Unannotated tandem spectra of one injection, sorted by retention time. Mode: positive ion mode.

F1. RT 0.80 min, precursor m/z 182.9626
strong (>30%): 134.9991 153.0098 162.9941
medium (5-30%): 116.9883 144.9833 172.9783
weak (<5%): 105.0035 145.0349 173.0124 173.0296

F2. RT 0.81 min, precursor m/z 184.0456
strong (>30%): 135.9999 161.0298 163.9949
medium (5-30%): 105.0035 119.0191 134.9991 143.0191 154.0105 164.9915 179.0403 184.0458
weak (<5%): 86.9929 136.9966 153.0096 155.0072 162.9942 166.0353 173.9793

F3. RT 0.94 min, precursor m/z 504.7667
strong (>30%): 122.9247 336.8441
medium (5-30%): 252.8827

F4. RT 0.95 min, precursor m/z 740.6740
strong (>30%): 122.9247 206.8863 320.8665
medium (5-30%): 236.9053 290.8472 404.8286
weak (<5%): 336.8441

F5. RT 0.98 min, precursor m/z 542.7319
strong (>30%): 122.9247 206.8863
medium (5-30%): 290.8473

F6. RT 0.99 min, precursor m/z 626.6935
strong (>30%): 122.9247 206.8863 290.8473

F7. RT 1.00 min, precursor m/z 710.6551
strong (>30%): 122.9247 206.8863 290.8473

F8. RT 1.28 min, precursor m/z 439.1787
strong (>30%): 231.0844 277.0895
weak (<5%): 140.0683

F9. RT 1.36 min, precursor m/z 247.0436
strong (>30%): 229.0325 247.0402
weak (<5%): 90.0552 130.8748

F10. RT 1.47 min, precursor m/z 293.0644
strong (>30%): 265.0597 293.0625
medium (5-30%): 84.9600 98.9754 116.9861 128.9865 143.0020 146.9964 158.9968 161.0127 170.9971 177.0078 189.0076 201.0073 219.0183 237.0282 247.0495 283.0695

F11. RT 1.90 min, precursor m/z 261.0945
strong (>30%): 243.0479 261.0945
medium (5-30%): 86.0966
weak (<5%): 148.0607 181.0472 183.0267

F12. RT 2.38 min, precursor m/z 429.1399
strong (>30%): 429.1382
medium (5-30%): 205.0476 267.0842
weak (<5%): 185.0431 266.0773 267.1104

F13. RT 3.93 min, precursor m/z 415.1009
strong (>30%): 415.1003
medium (5-30%): 70.0658 116.9860 237.0284

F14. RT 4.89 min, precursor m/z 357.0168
strong (>30%): 149.0124 161.0124 201.0073 264.9688 282.9795 300.9899 357.0169
medium (5-30%): 84.9599 98.9755 116.9861 134.9966 143.0018 144.9810 162.9916 173.0124 182.9968 240.9695 296.9952

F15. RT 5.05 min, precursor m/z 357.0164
strong (>30%): 149.0125 161.0125 264.9688 282.9795 300.9899 357.0170
medium (5-30%): 84.9599 98.9755 116.9861 134.9966 143.0018 144.9811 162.9917 173.0123 182.9967 201.0073 240.9691 296.9949

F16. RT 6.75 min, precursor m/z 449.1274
strong (>30%): 227.0531 245.0633 449.1300
medium (5-30%): 243.0483 287.0748 431.1534
weak (<5%): 229.0325 319.8437 375.0537 389.0691 431.0922

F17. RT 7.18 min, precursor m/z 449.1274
strong (>30%): 227.0531 245.0634 449.1321
medium (5-30%): 229.0336 243.0471 287.0732 431.1534
weak (<5%): 185.0437 375.0549 389.0722 431.0858

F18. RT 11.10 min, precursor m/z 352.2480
strong (>30%): 79.0545 81.0702 93.0701 95.0856 98.0966 105.0700 119.0857 133.1014 137.0600 138.0633 140.1072 154.1228 275.2006 278.1835 292.2270 352.2522
medium (5-30%): 107.0857 260.2092

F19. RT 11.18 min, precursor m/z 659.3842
strong (>30%): 269.1062 285.1010 287.1165 349.1692 367.1800
medium (5-30%): 213.0802 217.0751 225.0805 231.0909 251.0953 255.0906 267.0905 273.1010 331.1580 385.1909 561.3109 659.3840
weak (<5%): 239.0959

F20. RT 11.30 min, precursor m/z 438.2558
strong (>30%): 438.2550
weak (<5%): 81.0700 93.0700 95.0856 105.0700 107.0859 121.1014 123.0800 125.0962 138.1278 144.1022 172.0969 291.1958 364.2183 392.2105

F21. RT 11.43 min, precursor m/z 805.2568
strong (>30%): 331.0814
medium (5-30%): 97.0286 315.0496 507.1137
weak (<5%): 93.0700 121.1013 270.0523 316.0577 343.0816

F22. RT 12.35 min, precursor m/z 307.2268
strong (>30%): 79.0545 81.0701 91.0544 93.0700 95.0492 95.0857 105.0700 107.0856 109.0649 119.0857 131.0856 133.1013 145.1013 205.1591 261.1851 275.2006 289.1802 307.2243

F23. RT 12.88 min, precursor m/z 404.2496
strong (>30%): 404.2495
medium (5-30%): 277.1404 278.1444 306.1392 376.2550
weak (<5%): 95.0855 119.0102 276.1324 305.1361 307.1830 335.1805 357.2053 358.2064 363.2515

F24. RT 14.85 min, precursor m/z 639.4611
strong (>30%): 361.2363 465.2304 565.2454 639.4593
medium (5-30%): 503.2462 521.2590 566.2475 580.2693 607.2573
weak (<5%): 107.0864 227.1284 343.2273 399.0637 480.2556 517.2324 552.2477 621.2850

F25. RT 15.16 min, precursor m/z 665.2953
strong (>30%): 559.2719 619.2943 637.3065 665.2979
medium (5-30%): 459.2154 473.2345 475.2134 487.2477 503.2425 519.2429 531.2426 577.2825 591.2913 605.2802 620.2994
weak (<5%): 461.1957 485.2304 513.2275

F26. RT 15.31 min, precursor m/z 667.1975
strong (>30%): 503.2423 520.1338 535.2714 579.2622 667.1966
medium (5-30%): 290.0665 505.1089 621.2712 635.1697
weak (<5%): 112.1268

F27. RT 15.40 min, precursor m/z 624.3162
strong (>30%): 563.2936 564.2954 624.3172
medium (5-30%): 434.2440 435.2491 447.2112 461.2284 462.2344 463.2392 464.2434 538.2589 562.2900
weak (<5%): 436.2553 448.2142 460.2220 476.2460 534.2607 535.2667

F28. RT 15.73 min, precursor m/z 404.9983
strong (>30%): 186.9917 205.0023 230.9814 248.9922
medium (5-30%): 97.0283 143.0020 158.9969 161.0124 168.9812 177.0067 223.0127 267.0030 386.9860 404.9980
weak (<5%): 179.0234 212.9711 228.0188 249.0286

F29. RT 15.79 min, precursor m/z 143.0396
strong (>30%): 97.0077 120.0237
medium (5-30%): 78.9973 102.0131
weak (<5%): 79.0182 84.9599 88.0234 125.0235

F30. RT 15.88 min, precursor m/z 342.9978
strong (>30%): 186.9917 205.0024 248.9921
medium (5-30%): 140.9861 158.9968 161.0125 177.0074 179.0232 181.0111 185.0423 223.0128 230.9816
weak (<5%): 143.0019 168.9811 210.0070 212.9706 228.0181 267.0017

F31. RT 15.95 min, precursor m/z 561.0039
strong (>30%): 161.0123 186.9915 205.0022 248.9919
medium (5-30%): 158.9967 168.9806 179.0229 223.0131 230.9815 299.0069 342.9978 386.9878 404.9973
weak (<5%): 143.0016 177.0073 212.9702 324.9871 368.9764

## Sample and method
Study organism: Solanum lycopersicum
Instrument: Q Exactive
Extract: methanol-water (1:1)
Method: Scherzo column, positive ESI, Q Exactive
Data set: Tomato Endophyte Positive Mode
Keywords: Tomato, Endophyte
